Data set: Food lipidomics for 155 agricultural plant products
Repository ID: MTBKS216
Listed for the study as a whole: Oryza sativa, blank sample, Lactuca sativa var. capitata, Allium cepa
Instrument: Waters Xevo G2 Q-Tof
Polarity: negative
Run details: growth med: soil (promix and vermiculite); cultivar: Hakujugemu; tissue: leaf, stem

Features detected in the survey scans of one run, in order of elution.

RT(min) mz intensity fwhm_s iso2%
7.76 733.4501 3.0e2 2 -
7.76 869.6011 2.1e2 5 -
7.77 137.0208 3.4e2 2 -
7.78 695.4601 6.4e2 5 -
7.78 986.7745 2.0e2 1 -
7.78 938.5473 2.1e2 2 -
7.79 299.2033 5.8e2 7 -
7.79 800.5510 2.7e2 2 -
7.79 106.0393 2.5e2 3 -
7.79 322.7231 2.8e2 3 -
7.79 320.7185 2.4e2 1 -
7.79 148.0535 2.0e2 3 -
7.79 144.8812 4.9e2 3 -
7.80 180.8392 7.6e2 10 -
7.80 937.5244 4.3e2 2 -
7.81 561.5644 3.7e2 1 -
7.81 159.9800 3.1e2 4 -
7.81 699.4909 2.9e2 4 -
7.82 162.8916 3.1e2 2 -
7.82 697.4894 5.6e2 1 -
7.82 136.0501 2.2e2 3 -
7.82 320.7176 2.4e2 2 -
7.83 673.4733 2.5e2 9 -
7.83 1264.9632 5.1e2 4 -
7.83 562.5677 3.6e2 2 -
7.83 868.6011 3.1e2 4 -
7.83 148.0512 2.9e2 4 -
7.83 127.0515 2.1e2 2 -
7.84 754.4350 3.6e2 8 -
7.84 142.8857 2.3e2 1 -
7.85 535.5467 4.6e2 3 -
7.85 101.9348 2.4e2 3 -
7.85 187.9430 2.0e2 7 -
7.85 299.1974 7.4e2 3 -
7.86 694.4559 4.7e2 4 -
7.86 951.5159 3.8e2 3 -
7.86 937.5372 3.7e2 10 -
7.86 732.4515 2.7e2 6 -
7.86 1263.9409 2.5e2 3 -
7.88 747.6117 5.8e2 2 -
